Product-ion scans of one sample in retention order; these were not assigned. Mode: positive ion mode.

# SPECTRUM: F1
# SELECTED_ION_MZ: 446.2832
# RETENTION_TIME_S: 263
ProductMz  I
129.091    3
131.076    2
133.080    3
158.053    3
170.090    2
171.118    2
186.102    2
187.113    2
203.107    2
231.093    3
292.200    3
333.173    3
345.094    3
355.169    3
366.265    3
387.121    2
401.139    3
417.103    2
439.157    3
446.284    100
//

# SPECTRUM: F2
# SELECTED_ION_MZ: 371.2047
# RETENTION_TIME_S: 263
ProductMz  I
197.058    6
201.049    6
225.046    4
237.147    5
244.102    7
255.066    7
271.063    14
285.085    3
286.083    23
298.038    5
305.114    5
314.078    22
317.063    8
331.066    3
333.139    4
342.076    14
345.065    11
355.164    4
359.052    5
360.084    37
369.222    7
371.207    100
//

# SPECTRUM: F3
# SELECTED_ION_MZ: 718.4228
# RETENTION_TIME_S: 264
ProductMz  I
89.053     19
97.096     16
131.047    14
133.085    29
146.063    19
173.055    17
191.109    19
195.119    19
206.095    15
283.181    19
287.141    24
395.166    16
419.130    18
435.326    57
436.338    20
453.342    85
454.348    20
638.346    22
679.384    100
680.383    15
715.276    15
718.415    89
//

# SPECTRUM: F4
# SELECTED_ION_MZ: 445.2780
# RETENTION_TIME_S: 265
ProductMz  I
115.035    1
117.086    1
123.114    1
160.087    1
166.090    1
175.129    1
193.122    1
225.059    1
244.094    1
255.140    1
271.122    1
273.160    1
283.120    1
285.165    1
333.137    1
342.192    1
347.146    1
360.044    1
425.308    1
426.335    1
443.255    1
445.278    100
//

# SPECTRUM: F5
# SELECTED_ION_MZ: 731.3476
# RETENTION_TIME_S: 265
ProductMz  I
117.072    2
147.081    1
219.096    2
228.061    2
237.084    3
245.146    2
270.181    4
271.176    1
298.211    2
349.249    2
457.200    4
463.378    2
471.227    2
569.295    10
570.299    2
633.272    2
639.871    1
665.342    1
718.844    2
729.276    2
729.328    4
731.347    100
//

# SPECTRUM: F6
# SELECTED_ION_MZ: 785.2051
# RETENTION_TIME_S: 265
ProductMz  I
127.037    12
145.111    14
177.054    16
195.000    12
231.054    13
318.129    10
330.095    14
380.136    13
381.062    35
382.065    16
396.086    42
397.088    22
411.107    100
412.113    31
425.303    11
592.236    14
623.752    10
649.234    12
663.397    12
697.842    10
782.421    14
783.401    17
//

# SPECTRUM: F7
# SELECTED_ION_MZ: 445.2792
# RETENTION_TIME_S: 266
ProductMz  I
115.070    2
120.040    1
122.061    2
124.048    2
133.084    2
151.074    2
159.124    2
176.106    2
191.072    2
220.122    2
233.109    2
279.240    2
315.100    2
316.110    2
322.237    2
365.183    2
371.680    4
372.167    2
382.171    3
400.194    2
443.263    2
445.277    100
//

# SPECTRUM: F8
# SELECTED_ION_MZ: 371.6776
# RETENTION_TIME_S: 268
ProductMz  I
193.088    5
257.114    4
286.081    4
298.044    3
299.056    3
314.092    4
315.086    5
319.152    3
326.662    3
327.053    5
327.651    9
340.663    12
341.161    4
342.073    8
343.083    61
344.084    13
349.665    15
350.163    7
354.167    5
357.099    9
358.105    7
371.678    100
//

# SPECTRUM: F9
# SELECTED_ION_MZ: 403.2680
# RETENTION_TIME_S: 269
ProductMz  I
139.079    1
177.110    1
190.052    1
202.132    1
206.256    1
219.102    2
227.112    2
234.174    1
265.010    1
265.082    1
277.185    1
302.153    1
314.077    2
319.111    2
328.042    1
342.047    1
365.171    1
365.265    1
374.213    1
401.204    1
401.255    11
403.268    100
//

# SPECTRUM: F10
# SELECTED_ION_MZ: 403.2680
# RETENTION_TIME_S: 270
ProductMz  I
98.030     1
117.091    2
133.083    1
143.050    1
179.108    1
181.003    1
181.085    2
208.076    1
212.015    1
219.094    2
219.179    1
229.080    1
234.154    1
263.080    1
277.080    1
357.063    1
385.176    2
386.092    2
387.235    1
401.185    2
401.249    10
403.268    100
//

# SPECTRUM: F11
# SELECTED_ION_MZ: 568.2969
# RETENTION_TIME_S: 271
ProductMz  I
99.039     100
99.061     3
100.043    8
177.061    3
215.093    3
219.106    2
231.123    10
235.148    2
269.086    2
293.138    2
299.198    4
303.273    3
321.267    4
337.183    2
343.150    3
347.178    15
348.132    3
363.052    2
365.172    3
512.307    3
551.256    3
568.297    62
//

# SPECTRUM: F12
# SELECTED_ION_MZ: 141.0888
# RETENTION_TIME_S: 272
ProductMz  I
79.048     18
81.065     52
85.060     3
109.060    55
127.072    4
132.040    5
141.088    100
//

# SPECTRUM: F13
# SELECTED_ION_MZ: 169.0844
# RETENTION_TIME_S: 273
ProductMz  I
81.072     11
82.068     16
108.127    5
109.061    100
109.084    7
124.047    11
127.069    10
141.064    9
141.088    50
142.112    21
151.009    12
159.011    12
159.056    15
//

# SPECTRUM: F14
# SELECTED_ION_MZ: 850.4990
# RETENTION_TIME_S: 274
ProductMz  I
89.056     44
111.113    13
133.083    62
177.047    14
177.109    18
241.035    10
265.187    10
267.144    9
269.188    10
337.118    10
351.253    15
403.317    9
567.407    69
568.404    14
585.421    40
586.417    11
607.410    10
751.466    9
811.475    39
812.464    16
848.436    9
850.498    100
//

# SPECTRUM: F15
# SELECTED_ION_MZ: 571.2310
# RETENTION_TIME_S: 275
ProductMz  I
105.066    1
109.028    1
115.052    1
117.067    7
127.036    2
131.085    2
147.052    3
159.029    1
159.115    27
160.120    3
177.127    7
178.129    1
201.128    1
231.052    1
267.143    1
305.167    3
323.177    22
324.180    5
389.163    1
527.241    1
569.296    8
571.231    100
//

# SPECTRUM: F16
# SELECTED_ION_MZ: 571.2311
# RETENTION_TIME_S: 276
ProductMz  I
117.067    5
127.035    1
147.055    5
147.117    1
159.116    15
160.120    3
177.126    5
178.134    2
183.116    1
231.055    1
267.137    1
305.115    1
305.173    2
321.164    2
323.176    19
324.179    7
390.170    1
471.212    1
527.248    1
569.234    2
569.300    24
571.233    100
//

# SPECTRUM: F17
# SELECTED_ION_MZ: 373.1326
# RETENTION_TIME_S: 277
ProductMz  I
125.094    4
162.005    3
172.981    4
181.013    4
184.129    4
207.007    3
211.102    4
219.054    4
271.084    3
277.081    4
286.087    4
292.124    8
314.074    4
315.092    5
317.072    7
342.078    4
343.085    37
344.084    8
345.086    3
360.086    14
361.090    9
373.129    100
//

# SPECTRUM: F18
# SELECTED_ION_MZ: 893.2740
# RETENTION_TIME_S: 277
ProductMz  I
85.026     7
97.024     9
103.035    9
109.027    10
127.036    40
145.046    27
177.049    7
187.060    10
271.085    11
289.085    8
307.108    11
345.061    73
346.068    40
433.137    7
443.137    100
444.139    39
445.131    9
611.434    14
625.416    13
629.454    15
855.516    10
893.287    7
//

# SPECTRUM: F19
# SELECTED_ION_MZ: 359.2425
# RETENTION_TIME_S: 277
ProductMz  I
127.038    4
133.024    2
134.035    2
151.040    3
151.056    5
157.081    2
158.161    3
219.045    3
222.976    2
223.046    5
226.082    2
244.994    3
297.034    2
303.102    3
309.222    3
326.085    2
326.997    3
331.202    2
347.231    5
357.216    3
359.243    100
//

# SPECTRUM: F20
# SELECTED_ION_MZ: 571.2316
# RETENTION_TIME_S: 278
ProductMz  I
99.044     6
117.067    10
145.050    6
149.016    6
159.027    7
159.117    25
160.120    15
163.146    6
177.127    6
243.101    6
275.146    11
305.169    13
305.252    6
321.164    13
323.138    8
323.178    29
324.184    14
393.762    6
479.271    8
500.691    7
569.295    66
571.230    100
//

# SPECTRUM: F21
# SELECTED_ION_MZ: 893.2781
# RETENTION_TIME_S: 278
ProductMz  I
85.024     24
89.057     27
103.031    16
127.038    44
133.086    19
177.057    18
204.086    19
271.079    22
289.086    15
317.072    25
328.136    15
331.171    14
345.065    51
346.070    67
411.061    15
443.136    100
444.126    19
451.145    20
611.445    27
629.453    24
855.476    15
891.397    14
//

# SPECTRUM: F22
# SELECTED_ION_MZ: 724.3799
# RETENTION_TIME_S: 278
ProductMz  I
85.025     21
121.106    14
133.098    23
145.047    19
157.096    14
183.071    19
186.106    15
197.116    17
205.084    15
269.176    26
271.158    17
275.164    19
285.169    14
291.196    66
355.181    19
365.235    100
366.234    37
367.240    18
383.250    15
421.258    14
527.289    22
679.392    14
//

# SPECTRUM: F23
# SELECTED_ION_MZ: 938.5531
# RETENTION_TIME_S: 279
ProductMz  I
89.056     11
97.091     8
133.083    16
140.066    5
175.113    7
177.112    17
217.087    5
227.202    7
257.153    5
483.658    6
612.421    6
655.465    10
673.474    17
674.442    5
696.468    5
801.772    5
810.498    6
857.520    9
899.515    16
899.582    6
909.807    5
938.560    100
//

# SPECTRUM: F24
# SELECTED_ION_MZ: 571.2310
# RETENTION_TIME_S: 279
ProductMz  I
117.069    4
147.048    4
159.115    5
177.090    2
177.126    4
237.039    2
275.163    3
285.227    3
321.174    2
321.184    3
323.175    9
324.177    2
407.248    3
407.326    2
441.223    2
457.209    3
471.215    3
472.218    2
499.206    2
568.301    3
569.294    100
571.229    17
//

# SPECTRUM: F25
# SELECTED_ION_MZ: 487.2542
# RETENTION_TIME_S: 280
ProductMz  I
85.024     26
95.080     18
99.078     13
105.065    34
121.099    12
145.047    36
155.088    14
161.131    17
165.129    15
169.104    15
175.146    21
181.164    13
203.177    24
221.189    84
222.193    14
231.048    24
239.202    100
240.206    25
245.007    14
264.165    13
324.127    21
470.202    12
//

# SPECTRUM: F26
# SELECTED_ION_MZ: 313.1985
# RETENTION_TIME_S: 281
ProductMz  I
121.102    2
123.041    3
131.049    14
132.051    4
151.071    4
168.026    3
168.110    2
182.114    5
183.105    2
194.165    4
197.190    2
201.076    2
267.119    4
268.128    2
271.098    3
273.032    2
311.181    4
311.268    2
313.198    100
//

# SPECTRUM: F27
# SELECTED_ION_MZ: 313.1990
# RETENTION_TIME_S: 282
ProductMz  I
97.061     5
111.113    2
119.046    4
127.076    3
131.051    5
149.056    4
151.077    2
162.095    4
182.118    10
183.102    3
190.996    3
220.134    2
239.114    3
242.953    3
255.033    3
255.058    2
257.177    2
259.145    3
313.198    100
//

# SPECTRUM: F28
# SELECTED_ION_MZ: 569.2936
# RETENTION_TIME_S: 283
ProductMz  I
95.069     4
109.093    4
127.036    6
137.043    5
166.046    4
171.042    6
189.048    4
207.061    4
223.130    4
277.083    8
369.257    5
407.196    4
444.207    4
457.210    8
458.221    4
459.210    4
471.228    16
475.817    4
509.060    4
554.773    5
567.266    6
569.296    100
//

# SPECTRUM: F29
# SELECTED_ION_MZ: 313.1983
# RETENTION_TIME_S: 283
ProductMz  I
117.089    8
121.026    8
130.981    7
136.014    10
142.060    7
151.073    16
170.083    6
179.793    9
182.111    8
223.131    10
226.062    29
233.116    7
254.056    100
257.033    9
267.089    7
267.223    7
282.054    54
285.052    13
293.206    7
299.058    7
300.064    21
313.199    76
//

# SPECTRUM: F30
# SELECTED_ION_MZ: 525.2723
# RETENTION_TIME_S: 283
ProductMz  I
81.065     6
99.041     6
119.079    7
121.097    11
123.112    5
127.036    7
133.098    14
137.094    14
145.052    12
159.026    7
175.146    10
203.142    8
231.052    6
232.071    6
259.206    24
277.216    100
278.219    20
318.196    11
383.252    7
400.241    6
481.228    6
510.215    6
//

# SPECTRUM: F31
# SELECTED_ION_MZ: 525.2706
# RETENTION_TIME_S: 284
ProductMz  I
133.105    8
137.090    17
146.073    8
149.133    8
151.105    8
168.111    9
175.150    10
177.121    10
220.103    8
221.132    8
259.182    8
259.207    25
260.211    10
265.161    8
271.042    13
277.218    100
278.217    18
349.250    12
380.780    17
400.223    10
492.683    9
507.256    8
//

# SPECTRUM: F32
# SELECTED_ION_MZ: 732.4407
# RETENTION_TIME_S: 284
ProductMz  I
89.054     4
109.096    2
143.030    2
299.260    2
347.099    3
365.100    5
395.255    3
431.178    2
436.513    2
449.345    6
451.343    3
467.362    19
468.357    7
567.277    6
568.280    4
651.397    6
693.409    11
729.331    100
730.263    4
730.336    43
730.711    2
732.441    8
//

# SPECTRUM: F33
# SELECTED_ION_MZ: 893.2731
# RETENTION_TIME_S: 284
ProductMz  I
85.024     16
97.023     14
103.035    21
127.035    19
145.044    39
165.092    11
215.107    11
289.097    15
290.101    21
335.305    12
345.066    32
346.072    70
443.139    100
445.134    13
521.181    11
583.217    13
631.320    11
794.310    11
861.469    11
890.446    16
891.451    11
891.489    11
//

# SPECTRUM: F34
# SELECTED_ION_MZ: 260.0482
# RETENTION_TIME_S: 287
ProductMz  I
149.025    10
149.047    10
158.022    10
173.131    8
182.110    9
185.018    8
186.027    9
187.056    7
192.001    8
195.010    11
196.043    9
203.111    11
206.981    9
209.022    11
223.063    43
224.064    100
225.057    91
226.022    12
226.044    68
227.037    74
232.132    9
241.075    9
//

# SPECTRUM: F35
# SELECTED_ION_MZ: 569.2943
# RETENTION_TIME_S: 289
ProductMz  I
80.054     16
83.045     14
105.065    15
106.030    14
127.036    33
144.076    17
201.156    14
231.051    29
249.055    16
269.052    17
287.240    16
320.234    15
322.170    14
326.142    18
424.308    17
424.835    21
438.299    14
447.311    28
535.503    14
553.515    14
567.271    23
569.300    100
//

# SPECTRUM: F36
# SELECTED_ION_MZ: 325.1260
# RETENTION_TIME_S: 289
ProductMz  I
109.025    7
109.094    8
116.979    5
131.082    8
156.035    8
164.067    7
187.142    6
193.127    8
200.076    8
225.043    11
251.075    5
263.010    5
269.138    5
291.902    8
315.041    8
325.128    100
//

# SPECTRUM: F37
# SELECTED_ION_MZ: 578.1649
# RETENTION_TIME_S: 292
ProductMz  I
199.147    4
204.031    4
218.035    4
299.034    4
300.031    4
308.038    4
351.259    10
352.260    9
354.045    4
357.064    9
357.101    5
371.060    24
372.076    4
377.084    6
379.077    6
380.073    9
386.087    20
387.090    7
395.089    4
396.110    4
401.107    4
578.162    100
//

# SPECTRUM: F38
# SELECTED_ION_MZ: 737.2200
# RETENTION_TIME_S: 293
ProductMz  I
335.054    4
365.102    47
366.104    9
373.132    4
380.087    4
395.112    100
396.115    22
397.121    4
563.160    3
563.659    2
//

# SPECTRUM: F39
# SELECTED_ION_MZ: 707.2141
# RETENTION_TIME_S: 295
ProductMz  I
118.093    7
133.087    6
253.147    7
285.167    14
289.149    6
324.088    5
333.190    5
335.054    10
339.217    6
351.257    8
352.252    6
365.063    7
365.101    100
365.192    5
366.107    24
367.081    54
395.111    12
397.134    5
443.316    5
473.295    5
609.276    6
680.717    5
//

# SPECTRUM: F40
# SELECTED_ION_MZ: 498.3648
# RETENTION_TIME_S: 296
ProductMz  I
115.076    12
117.088    66
118.091    11
131.068    14
162.110    8
175.130    53
176.138    9
188.105    8
191.122    9
233.175    56
256.091    8
279.148    8
291.216    16
367.277    11
370.257    8
443.342    10
463.331    13
481.344    15
483.352    12
495.207    11
496.348    9
498.365    100
//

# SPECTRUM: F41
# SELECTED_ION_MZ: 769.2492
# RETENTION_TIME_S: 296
ProductMz  I
365.068    5
380.086    2
395.112    100
396.115    22
397.126    24
398.122    4
//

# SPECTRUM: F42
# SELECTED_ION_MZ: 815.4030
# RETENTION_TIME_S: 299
ProductMz  I
81.035     16
175.112    19
189.096    15
211.131    33
267.155    36
281.178    100
283.149    17
283.244    15
308.093    35
354.079    14
355.077    18
412.109    22
425.207    19
473.282    45
491.298    63
492.308    26
574.170    14
617.329    17
635.358    28
636.347    41
651.319    16
804.190    17
//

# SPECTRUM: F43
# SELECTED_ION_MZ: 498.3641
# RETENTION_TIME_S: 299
ProductMz  I
99.073     7
101.096    11
115.072    27
117.088    58
121.096    6
122.102    6
173.118    25
175.133    47
176.131    8
231.156    16
233.175    19
234.171    6
269.172    9
307.211    12
347.242    15
369.332    6
463.331    7
477.287    6
481.305    8
481.343    12
483.358    9
498.366    100
//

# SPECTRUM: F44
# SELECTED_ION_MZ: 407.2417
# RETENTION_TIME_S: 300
ProductMz  I
98.972     2
99.079     2
159.139    2
169.092    2
183.018    2
196.210    2
252.152    3
253.096    2
272.114    2
301.128    2
327.087    3
335.158    2
358.375    2
364.144    2
365.100    3
375.069    3
377.668    3
379.146    2
380.134    2
397.108    2
405.224    22
407.241    100
//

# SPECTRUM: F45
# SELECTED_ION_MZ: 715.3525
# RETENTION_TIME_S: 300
ProductMz  I
218.099    3
285.104    3
340.139    4
345.138    2
351.254    5
352.259    7
363.085    4
391.246    2
395.127    3
415.199    2
421.136    3
452.271    2
494.162    2
507.163    2
537.222    2
553.300    17
554.314    3
632.763    3
712.354    3
712.847    4
713.344    3
715.354    100
//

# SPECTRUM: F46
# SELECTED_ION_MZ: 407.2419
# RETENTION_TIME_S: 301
ProductMz  I
83.019     5
101.055    7
107.082    8
143.109    5
206.041    5
220.065    6
224.139    8
241.123    6
263.075    7
269.137    5
280.090    6
285.098    6
287.062    7
343.042    5
348.108    5
359.156    5
369.185    10
391.100    8
405.120    6
405.225    28
405.267    15
407.241    100
//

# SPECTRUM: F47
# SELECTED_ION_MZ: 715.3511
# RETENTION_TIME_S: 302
ProductMz  I
123.082    12
191.145    6
213.150    7
260.212    10
263.094    6
281.103    9
299.099    7
329.161    6
351.252    15
413.151    7
488.261    9
541.235    7
553.309    15
554.298    6
567.226    8
577.271    6
599.721    6
712.336    11
713.064    6
713.326    6
713.443    6
715.349    100
//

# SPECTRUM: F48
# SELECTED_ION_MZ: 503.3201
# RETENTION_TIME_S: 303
ProductMz  I
140.992    4
167.084    4
202.009    5
205.016    4
205.080    4
211.042    4
247.132    5
259.178    4
265.154    6
277.173    4
279.159    12
279.195    5
296.081    5
297.077    23
298.083    8
304.133    5
308.062    5
315.192    5
318.131    4
387.159    4
406.124    5
503.319    100
//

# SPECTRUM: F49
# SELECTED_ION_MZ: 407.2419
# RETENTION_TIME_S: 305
ProductMz  I
76.034     7
90.971     8
101.054    18
134.994    6
159.097    7
162.039    5
211.020    5
225.077    6
231.090    7
279.116    7
282.090    6
289.055    5
302.140    7
315.062    5
316.193    5
321.204    6
349.180    5
361.132    6
367.080    8
405.147    7
405.222    12
407.242    100
//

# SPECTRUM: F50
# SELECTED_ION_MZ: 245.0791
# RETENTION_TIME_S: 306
ProductMz  I
94.072     8
155.085    8
226.215    8
230.130    6
245.080    100
//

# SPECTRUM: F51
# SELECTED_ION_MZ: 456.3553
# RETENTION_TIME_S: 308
ProductMz  I
76.043     12
117.088    72
175.135    45
176.101    12
176.137    16
192.000    10
193.144    11
217.198    13
233.174    33
235.171    11
244.887    13
250.113    11
263.056    17
269.156    14
291.217    18
349.270    17
405.193    11
437.325    10
439.325    67
440.341    30
453.253    18
456.358    100
//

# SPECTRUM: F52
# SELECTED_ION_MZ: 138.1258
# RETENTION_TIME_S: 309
ProductMz  I
82.061     40
93.058     8
95.066     14
96.077     23
97.096     5
105.066    6
108.076    6
110.092    49
121.102    9
138.127    100
//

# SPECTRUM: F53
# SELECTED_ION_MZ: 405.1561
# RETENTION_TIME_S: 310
ProductMz  I
105.054    3
153.053    3
157.126    3
183.031    7
184.030    3
191.072    5
211.024    10
212.030    3
215.130    6
226.046    10
227.045    3
241.071    97
242.073    9
244.050    3
249.151    3
273.168    3
276.204    3
281.089    4
283.321    3
373.094    7
403.140    38
405.157    100
//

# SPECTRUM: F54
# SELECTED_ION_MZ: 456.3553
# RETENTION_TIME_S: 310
ProductMz  I
109.102    13
117.088    48
118.089    16
133.094    11
135.102    13
175.131    62
185.068    12
191.026    14
219.169    15
227.019    16
229.068    16
233.179    39
257.195    11
291.193    23
349.262    13
383.104    13
439.330    83
453.169    16
453.249    15
454.292    23
454.323    14
456.352    100
//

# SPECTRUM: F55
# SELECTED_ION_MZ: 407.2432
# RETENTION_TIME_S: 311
ProductMz  I
105.049    3
111.077    3
174.098    2
183.030    5
193.008    2
198.050    2
208.018    3
208.041    3
211.018    7
219.055    2
239.102    3
241.069    35
277.103    3
285.272    2
308.165    2
321.171    3
359.015    2
404.967    2
405.151    29
405.231    4
405.663    3
407.242    100
//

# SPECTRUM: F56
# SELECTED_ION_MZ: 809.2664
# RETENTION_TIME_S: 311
ProductMz  I
92.064     4
163.073    7
177.053    6
195.089    6
197.105    4
211.061    6
329.114    5
343.075    7
344.091    4
349.264    4
362.923    4
373.130    100
374.132    18
407.248    16
408.172    4
408.242    6
409.261    4
417.209    4
438.365    4
509.188    4
586.736    4
599.151    4
//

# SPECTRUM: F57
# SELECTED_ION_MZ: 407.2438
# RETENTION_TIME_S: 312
ProductMz  I
133.101    2
189.054    3
211.023    5
214.774    3
241.069    4
249.118    2
254.055    2
263.045    2
269.103    2
273.187    2
313.131    3
330.758    3
331.126    2
344.114    3
347.104    2
375.100    10
395.195    2
404.937    3
405.073    3
405.150    17
405.269    6
407.242    100
//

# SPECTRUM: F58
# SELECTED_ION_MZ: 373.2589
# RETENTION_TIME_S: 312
ProductMz  I
81.029     3
112.988    3
162.072    3
197.009    6
273.044    3
298.185    3
299.060    7
302.100    3
315.088    3
317.062    8
318.068    3
327.049    11
328.018    3
329.100    7
330.040    4
341.069    3
342.083    5
343.080    18
345.059    30
346.075    3
371.245    4
373.258    100
//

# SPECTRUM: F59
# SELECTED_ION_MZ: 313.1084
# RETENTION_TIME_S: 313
ProductMz  I
99.075     10
132.052    12
132.090    10
133.063    8
149.071    9
151.115    11
189.074    9
217.116    9
227.073    11
249.089    11
249.146    6
251.070    7
255.094    6
269.084    12
270.091    10
271.998    7
282.051    9
283.062    16
297.072    18
298.084    42
311.154    13
313.110    100
//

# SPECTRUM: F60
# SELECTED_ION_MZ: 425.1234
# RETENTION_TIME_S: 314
ProductMz  I
148.049    1
201.117    1
293.027    1
301.138    1
377.070    1
379.099    1
380.050    1
387.056    1
395.075    31
396.078    7
397.086    2
401.144    1
410.098    8
411.103    4
415.167    1
425.123    100
//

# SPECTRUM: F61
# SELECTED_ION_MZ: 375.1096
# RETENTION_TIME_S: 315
ProductMz  I
169.002    3
183.027    3
197.007    4
197.026    3
230.064    2
297.078    3
313.071    4
317.068    3
327.052    13
328.062    5
330.040    8
342.077    4
343.084    2
344.079    2
345.062    45
346.064    6
347.068    3
351.101    2
360.089    6
373.132    23
373.257    41
375.110    100
//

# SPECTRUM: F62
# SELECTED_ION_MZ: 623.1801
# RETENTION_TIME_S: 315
ProductMz  I
233.030    5
320.039    9
329.044    5
339.059    5
373.101    5
386.053    10
392.062    8
400.077    5
401.070    59
402.078    9
407.089    6
409.084    15
410.070    7
416.096    21
417.097    9
424.110    5
425.124    6
440.121    5
447.059    5
593.144    6
594.131    5
623.180    100
//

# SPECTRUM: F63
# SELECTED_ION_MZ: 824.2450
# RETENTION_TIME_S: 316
ProductMz  I
395.076    22
396.080    4
401.073    5
410.099    9
416.099    3
425.123    100
426.125    18
427.129    2
623.179    7
623.679    4
624.183    2
//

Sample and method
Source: Citrus sinensis
MS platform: maXis 4G
Study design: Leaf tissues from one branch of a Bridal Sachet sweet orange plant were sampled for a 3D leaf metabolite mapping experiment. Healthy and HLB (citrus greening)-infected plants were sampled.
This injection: extract: ethanol (100%); material: leaf
Title: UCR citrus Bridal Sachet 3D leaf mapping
